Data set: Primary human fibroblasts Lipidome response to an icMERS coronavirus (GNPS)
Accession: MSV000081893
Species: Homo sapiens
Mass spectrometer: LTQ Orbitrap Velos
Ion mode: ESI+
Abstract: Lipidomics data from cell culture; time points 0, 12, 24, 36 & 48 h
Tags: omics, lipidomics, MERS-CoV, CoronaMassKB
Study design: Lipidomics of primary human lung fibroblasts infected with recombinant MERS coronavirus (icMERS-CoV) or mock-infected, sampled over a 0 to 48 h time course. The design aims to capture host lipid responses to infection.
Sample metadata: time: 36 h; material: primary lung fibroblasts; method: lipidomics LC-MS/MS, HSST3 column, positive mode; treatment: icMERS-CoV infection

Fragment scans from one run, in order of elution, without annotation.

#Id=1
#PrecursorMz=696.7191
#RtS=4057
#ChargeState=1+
# m/z  rel_int (%)
311.318  10.42
440.531  49.97
538.779  2.38
550.714  5.77
551.827  14.17
564.694  14.54
565.735  31.14
571.741  2.75
579.764  2.84
583.738  4.01
584.656  3.19
589.714  2.89
608.775  3.43
613.990  3.28
620.568  3.25
622.672  3.92
625.785  3.77
631.855  5.29
633.810  3.71
636.057  3.28
636.846  8.19
637.608  2.39
638.765  10.97
639.838  6.85
640.801  5.30
643.704  5.29
645.877  2.59
650.768  4.14
654.756  2.23
660.787  3.76
661.729  10.90
662.960  5.12
664.822  2.92
677.936  16.83
678.833  100.00
679.724  31.25
//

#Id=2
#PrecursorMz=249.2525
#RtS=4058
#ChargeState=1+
# m/z  rel_int (%)
118.122  37.79
132.138  100.00
//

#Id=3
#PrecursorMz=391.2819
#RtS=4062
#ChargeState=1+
# m/z  rel_int (%)
71.098  8.49
113.107  28.10
148.989  77.00
167.010  19.97
261.007  20.53
279.138  100.00
373.462  6.78
//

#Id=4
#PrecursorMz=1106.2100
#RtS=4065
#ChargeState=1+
# m/z  rel_int (%)
296.330  3.42
297.333  2.53
552.605  47.97
553.609  100.00
554.612  46.12
//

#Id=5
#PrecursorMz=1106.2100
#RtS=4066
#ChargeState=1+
# m/z  rel_int (%)
552.806  51.76
553.735  100.00
554.694  52.20
//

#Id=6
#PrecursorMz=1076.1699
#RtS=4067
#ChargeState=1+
# m/z  rel_int (%)
268.299  11.58
296.330  31.20
300.325  3.75
506.564  5.81
524.575  98.83
525.579  2.62
534.595  6.41
552.606  100.00
553.610  2.94
//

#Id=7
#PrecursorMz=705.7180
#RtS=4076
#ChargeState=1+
# m/z  rel_int (%)
184.045  16.26
323.233  2.49
351.381  2.13
393.338  2.68
438.476  3.05
453.469  2.34
463.529  2.21
564.795  2.95
574.766  41.56
579.527  31.43
580.615  11.85
627.939  3.13
629.755  2.38
631.057  2.94
631.872  3.59
632.794  2.55
643.713  2.52
644.796  2.38
645.761  13.80
646.749  4.63
647.708  7.14
649.198  2.47
659.896  3.50
660.803  2.28
661.792  4.90
663.817  3.21
669.854  12.18
670.908  4.82
673.053  4.14
673.898  4.21
677.850  4.84
686.265  3.32
686.978  22.57
687.879  100.00
688.804  27.16
689.501  4.95
//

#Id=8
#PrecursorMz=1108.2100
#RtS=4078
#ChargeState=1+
# m/z  rel_int (%)
296.330  2.98
297.334  5.11
552.606  16.74
553.609  64.50
554.612  100.00
555.615  68.90
556.618  17.50
//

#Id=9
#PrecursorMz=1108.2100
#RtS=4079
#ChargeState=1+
# m/z  rel_int (%)
552.767  16.04
553.762  66.94
554.745  100.00
555.718  68.95
556.695  17.99
//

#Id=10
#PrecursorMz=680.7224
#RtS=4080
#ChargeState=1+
# m/z  rel_int (%)
410.451  3.63
590.757  4.40
592.766  3.92
593.765  21.50
595.807  15.77
596.838  7.75
604.791  4.05
605.761  8.22
619.984  4.58
620.673  3.81
622.606  7.22
624.599  16.08
627.759  8.12
644.783  10.76
645.929  35.93
648.848  3.49
662.089  29.05
662.845  100.00
663.794  84.01
//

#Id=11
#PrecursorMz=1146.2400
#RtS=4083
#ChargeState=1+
# m/z  rel_int (%)
517.382  2.80
537.406  3.57
552.736  45.70
553.774  3.73
594.703  100.00
608.919  3.95
622.782  3.62
640.683  2.84
759.831  10.44
824.386  2.02
845.572  2.48
893.789  2.73
1056.221  2.01
1103.848  2.14
1110.263  2.68
1114.280  2.80
1128.308  15.80
1129.180  2.26
//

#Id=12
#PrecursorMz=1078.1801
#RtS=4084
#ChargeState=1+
# m/z  rel_int (%)
296.330  4.98
297.333  4.04
524.574  50.44
525.578  93.70
526.581  46.19
552.606  44.21
553.609  100.00
554.612  52.49
//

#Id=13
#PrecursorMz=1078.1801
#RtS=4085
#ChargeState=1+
# m/z  rel_int (%)
524.703  52.83
525.682  93.70
526.680  42.33
552.729  56.05
553.725  100.00
554.711  53.32
555.559  2.01
1060.124  2.42
//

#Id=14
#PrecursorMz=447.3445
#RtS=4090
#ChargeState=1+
# m/z  rel_int (%)
85.120  10.83
99.097  12.96
141.066  64.36
149.066  4.64
289.105  100.00
289.799  2.28
307.191  32.18
429.411  3.02
431.186  5.46
//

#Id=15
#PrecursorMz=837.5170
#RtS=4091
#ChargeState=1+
# m/z  rel_int (%)
340.043  16.67
462.355  3.20
652.692  2.43
654.795  3.54
777.802  8.13
778.786  100.00
779.867  2.31
780.869  6.21
781.759  6.03
818.958  4.75
819.949  13.22
820.621  16.26
//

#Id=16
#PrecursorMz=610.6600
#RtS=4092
# m/z  rel_int (%)
149.044  27.86
167.055  9.00
221.083  34.89
225.041  3.81
239.094  21.34
266.998  5.47
268.977  2.97
281.050  16.10
282.313  2.11
283.263  2.67
283.318  2.60
285.009  47.92
296.330  6.62
297.333  7.72
299.061  30.00
300.325  19.35
301.328  23.75
302.331  4.33
326.964  2.44
338.376  2.82
344.974  9.05
352.391  3.84
353.395  6.14
354.373  3.16
355.068  100.00
356.068  5.38
356.387  10.78
357.391  15.39
358.393  3.31
400.983  15.77
415.035  6.70
418.993  10.02
591.657  4.33
//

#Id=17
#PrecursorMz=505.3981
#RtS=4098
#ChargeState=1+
# m/z  rel_int (%)
111.138  2.77
123.088  2.83
125.125  3.11
151.194  4.08
179.129  3.27
183.146  2.67
193.203  2.26
221.186  2.39
253.076  6.12
267.329  8.09
281.143  6.46
283.146  7.09
295.367  2.53
297.228  2.79
321.259  2.39
333.413  2.43
361.413  3.37
391.439  2.63
403.420  3.70
407.415  3.58
411.457  2.77
417.293  4.95
421.497  4.40
431.325  3.83
445.427  9.19
447.413  8.15
449.526  4.21
458.783  2.53
461.405  2.39
463.557  2.77
469.550  13.75
470.790  2.57
487.552  100.00
488.420  11.26
489.246  2.40
496.945  9.25
//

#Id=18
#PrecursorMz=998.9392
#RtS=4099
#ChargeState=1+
# m/z  rel_int (%)
95.085  9.37
106.891  12.87
109.101  9.13
184.072  100.00
197.212  8.38
200.088  7.63
342.736  7.78
446.011  7.94
474.518  8.33
494.224  11.80
524.259  7.68
631.647  8.37
646.526  10.48
703.662  7.90
717.789  8.14
719.352  8.16
721.044  8.95
745.513  21.27
746.510  54.98
747.506  21.13
793.995  7.74
938.878  11.86
980.942  20.56
//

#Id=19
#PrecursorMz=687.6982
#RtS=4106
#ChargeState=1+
# m/z  rel_int (%)
309.312  4.63
323.315  4.51
337.408  4.58
351.387  5.16
365.398  6.95
379.422  7.15
393.378  8.06
407.473  7.12
421.461  7.90
431.242  7.02
432.166  7.53
435.419  8.50
449.518  7.57
463.517  9.32
477.538  10.55
491.541  9.05
505.580  9.42
519.594  9.31
533.619  7.17
547.637  9.03
553.786  4.39
554.738  16.66
555.761  24.45
556.725  9.70
561.681  8.98
575.693  6.09
585.787  4.37
589.719  5.65
603.746  7.57
617.773  5.19
627.670  5.49
629.707  6.59
641.777  4.48
651.796  9.20
669.012  9.33
669.829  100.00
//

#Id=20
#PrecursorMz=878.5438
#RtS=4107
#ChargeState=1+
# m/z  rel_int (%)
184.071  42.66
465.569  6.60
547.567  7.70
552.625  9.39
554.666  6.43
579.660  7.93
593.821  8.59
595.674  14.37
596.668  19.19
597.649  18.50
598.749  30.28
604.797  10.35
605.792  8.09
610.746  7.30
622.607  6.86
623.724  12.36
624.679  7.19
679.688  8.53
728.581  6.91
737.879  23.33
760.878  8.89
791.691  6.82
793.847  8.30
804.977  10.75
809.023  7.96
818.262  10.93
818.922  26.75
819.775  45.63
821.018  14.31
822.978  8.14
842.398  7.76
843.993  9.19
846.724  10.27
859.932  57.06
860.947  100.00
861.943  44.33
//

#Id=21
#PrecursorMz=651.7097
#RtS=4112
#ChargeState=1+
# m/z  rel_int (%)
324.376  5.33
329.306  4.61
352.437  4.24
354.412  2.58
357.420  3.22
427.501  3.50
445.421  2.79
519.570  3.93
535.671  3.33
539.561  4.47
549.641  2.95
563.675  3.87
567.841  3.61
575.686  3.70
577.430  3.26
591.712  22.60
592.540  5.28
593.691  15.73
595.702  12.74
605.797  5.59
606.894  5.25
609.945  2.81
615.755  4.62
616.826  9.16
617.684  2.74
619.749  8.73
621.787  2.88
623.923  3.98
633.132  24.88
633.818  100.00
634.796  43.11
636.896  3.30
642.285  4.20
//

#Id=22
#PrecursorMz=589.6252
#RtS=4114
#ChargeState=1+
# m/z  rel_int (%)
123.091  3.72
125.151  2.20
137.125  3.05
139.120  2.59
151.121  10.88
165.114  4.84
169.218  2.31
179.139  3.85
193.176  11.57
207.257  2.82
235.278  2.95
253.232  2.41
267.326  4.07
277.347  2.61
281.305  4.03
295.316  5.25
309.296  7.17
351.436  8.63
379.456  8.74
393.484  9.31
403.496  2.52
421.504  10.69
431.512  2.84
435.504  8.39
449.511  12.27
477.523  10.41
487.677  3.61
491.580  8.22
501.559  3.32
519.711  9.64
529.609  5.94
531.509  4.23
533.692  7.10
553.628  2.70
571.675  100.00
572.654  10.53
//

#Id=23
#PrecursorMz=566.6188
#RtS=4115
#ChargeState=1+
# m/z  rel_int (%)
281.348  24.26
299.375  7.55
300.374  57.11
536.791  7.30
547.841  11.14
548.795  100.00
549.755  38.78
//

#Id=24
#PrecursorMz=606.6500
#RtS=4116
# m/z  rel_int (%)
284.323  73.80
298.337  2.94
300.357  16.75
312.313  4.26
326.385  2.89
338.397  2.52
340.385  100.00
341.227  2.75
356.421  15.97
588.724  16.59
589.668  6.21
//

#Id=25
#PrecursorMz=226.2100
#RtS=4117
# m/z  rel_int (%)
86.097  37.01
113.136  2.21
141.090  29.27
142.183  3.79
150.183  28.88
155.167  7.71
164.202  2.01
166.094  44.51
167.167  100.00
168.201  2.31
180.220  3.46
184.191  2.91
189.920  2.78
192.234  2.41
193.199  3.32
194.228  3.19
208.197  42.94
209.195  20.63
//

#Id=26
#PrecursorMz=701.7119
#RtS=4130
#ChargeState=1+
# m/z  rel_int (%)
225.219  3.95
267.280  4.09
281.331  6.54
295.286  6.45
309.328  7.85
323.356  8.01
337.323  6.61
351.361  7.51
365.354  7.88
379.425  7.34
393.388  7.35
407.456  7.88
421.448  7.15
435.450  6.97
449.473  8.84
463.543  4.69
477.555  5.54
491.490  6.88
505.604  5.20
519.702  6.07
533.619  4.55
547.551  4.35
561.766  3.78
575.698  4.97
589.691  4.81
603.716  4.59
613.716  4.44
617.723  4.93
631.759  5.37
641.656  5.36
643.737  7.95
645.877  6.59
655.836  7.10
665.813  7.67
683.758  100.00
684.665  8.89
//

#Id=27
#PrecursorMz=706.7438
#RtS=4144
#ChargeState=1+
# m/z  rel_int (%)
95.085  3.36
97.101  3.03
109.101  3.50
111.117  2.29
123.116  2.79
125.000  2.11
149.132  2.13
184.073  100.00
580.362  2.21
622.683  2.72
632.707  2.67
688.736  4.00
706.743  84.52
//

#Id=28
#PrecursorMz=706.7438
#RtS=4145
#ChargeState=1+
# m/z  rel_int (%)
184.044  4.34
622.873  3.22
632.814  4.04
646.726  2.02
653.848  12.25
670.986  5.40
671.855  100.00
672.956  2.15
674.882  2.38
688.039  4.31
688.890  18.87
689.844  31.53
//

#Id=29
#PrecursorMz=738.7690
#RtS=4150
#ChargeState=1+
# m/z  rel_int (%)
191.233  4.02
378.343  15.10
486.578  3.74
493.672  3.80
536.583  4.36
557.730  3.83
573.784  4.08
597.702  5.33
599.765  4.19
606.776  4.28
607.836  25.61
613.864  3.77
631.913  6.22
633.721  4.61
647.814  5.26
650.975  9.29
655.954  7.17
667.030  4.09
667.964  4.78
671.999  4.00
673.880  15.35
675.866  4.48
678.684  10.89
680.818  15.79
681.826  6.03
682.782  3.93
685.910  8.73
687.905  4.52
695.755  6.71
697.139  3.80
702.852  8.84
703.714  31.54
706.689  6.69
719.913  7.01
720.854  100.00
721.854  22.35
//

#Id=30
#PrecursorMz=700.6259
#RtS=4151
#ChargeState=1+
# m/z  rel_int (%)
427.476  2.33
441.366  2.25
537.655  6.55
545.565  2.03
551.615  2.72
553.710  4.97
554.765  7.53
555.751  4.55
567.877  7.31
568.749  18.41
569.739  9.79
571.735  3.25
572.761  5.89
574.754  2.14
602.873  2.64
629.821  2.11
640.756  6.73
641.709  2.94
642.790  8.60
656.944  2.06
664.800  2.23
665.766  7.06
668.818  2.30
670.728  2.47
671.858  2.62
672.838  2.17
681.929  21.69
682.845  57.86
683.712  100.00
684.705  3.42
//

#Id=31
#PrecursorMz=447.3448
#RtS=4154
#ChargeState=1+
# m/z  rel_int (%)
85.099  11.26
99.056  10.80
141.082  60.74
149.073  5.80
289.109  100.00
307.206  27.54
429.405  3.06
431.238  6.85
//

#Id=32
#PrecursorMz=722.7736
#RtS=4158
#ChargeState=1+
# m/z  rel_int (%)
364.322  3.08
599.741  3.45
625.803  2.36
643.745  2.40
646.668  2.84
647.840  8.56
649.014  2.33
659.632  3.44
662.747  5.50
663.635  4.32
664.662  5.69
667.635  2.33
669.879  11.92
686.861  4.50
687.838  39.28
688.798  2.50
703.927  6.84
704.932  47.66
705.803  100.00
706.546  3.88
//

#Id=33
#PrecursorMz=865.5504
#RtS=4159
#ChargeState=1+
# m/z  rel_int (%)
340.042  10.28
473.578  62.55
490.688  5.03
491.597  100.00
805.838  3.70
806.858  13.45
846.932  6.99
848.021  18.21
848.756  8.91
//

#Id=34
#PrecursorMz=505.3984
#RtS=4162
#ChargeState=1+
# m/z  rel_int (%)
113.125  2.48
123.063  5.03
125.152  4.32
127.058  2.37
151.199  5.45
153.185  3.51
179.232  3.10
221.225  2.78
249.306  2.32
253.066  3.89
267.326  3.73
281.279  5.78
283.105  5.09
295.304  2.06
321.381  2.59
393.460  2.53
417.271  5.76
421.482  2.72
429.418  3.04
431.441  5.46
445.312  5.94
446.345  2.19
447.433  6.37
461.528  3.07
463.370  2.91
469.460  7.59
487.559  100.00
488.396  7.88
489.075  2.41
496.985  2.72
//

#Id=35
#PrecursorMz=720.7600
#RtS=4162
# m/z  rel_int (%)
95.086  3.59
97.101  2.58
109.101  3.37
111.117  2.60
123.117  4.15
184.073  100.00
335.341  3.19
336.345  2.01
391.403  2.86
702.746  3.92
//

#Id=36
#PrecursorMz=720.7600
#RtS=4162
# m/z  rel_int (%)
184.047  7.74
227.146  2.31
255.302  3.49
269.264  2.55
283.332  3.82
297.284  5.66
311.328  5.03
325.308  4.01
339.376  3.87
395.428  3.78
409.498  4.25
437.530  3.60
465.550  3.51
507.713  2.69
521.702  2.42
535.570  2.58
549.692  3.16
563.707  3.23
577.633  3.23
579.640  4.08
605.617  3.26
619.857  2.01
633.860  2.03
647.746  6.62
648.867  2.60
660.302  2.30
662.039  2.92
662.939  3.27
667.791  4.64
685.812  33.30
687.956  3.20
688.863  3.29
701.963  11.74
702.911  41.55
703.832  100.00
//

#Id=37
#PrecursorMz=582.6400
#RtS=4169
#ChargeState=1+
# m/z  rel_int (%)
325.656  6.03
352.668  2.78
353.694  4.54
564.003  60.65
565.119  1.63
582.632  100.00
//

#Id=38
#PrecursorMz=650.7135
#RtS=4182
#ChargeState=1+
# m/z  rel_int (%)
139.182  2.35
153.078  2.97
295.349  20.68
300.345  5.41
323.378  22.56
328.392  7.16
368.418  3.12
370.406  5.81
398.415  6.08
590.726  2.17
594.604  2.33
632.026  4.26
632.858  24.11
633.792  100.00
//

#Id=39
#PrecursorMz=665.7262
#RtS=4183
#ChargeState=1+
# m/z  rel_int (%)
156.081  2.46
171.098  15.90
227.206  12.59
245.248  7.56
300.361  8.41
301.313  7.12
356.437  2.35
536.702  2.02
551.777  2.32
552.576  6.49
553.491  8.14
589.595  2.33
591.583  4.19
595.772  2.86
605.069  2.54
605.693  5.26
607.510  6.89
608.514  24.62
609.503  100.00
610.433  2.66
619.840  3.80
630.687  32.31
631.780  2.74
647.026  8.89
647.758  45.49
648.740  36.85
649.532  2.17
//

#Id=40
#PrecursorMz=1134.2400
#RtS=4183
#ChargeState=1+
# m/z  rel_int (%)
268.300  5.00
269.302  4.05
296.330  28.59
297.334  22.18
298.338  2.81
300.325  3.96
301.329  2.19
324.361  7.50
325.364  6.50
352.392  3.41
353.396  2.66
534.598  2.64
535.598  6.71
536.598  2.37
552.606  52.05
553.609  98.44
554.612  47.68
562.628  3.99
563.628  5.69
564.633  3.23
580.637  48.27
581.640  100.00
582.643  51.27
//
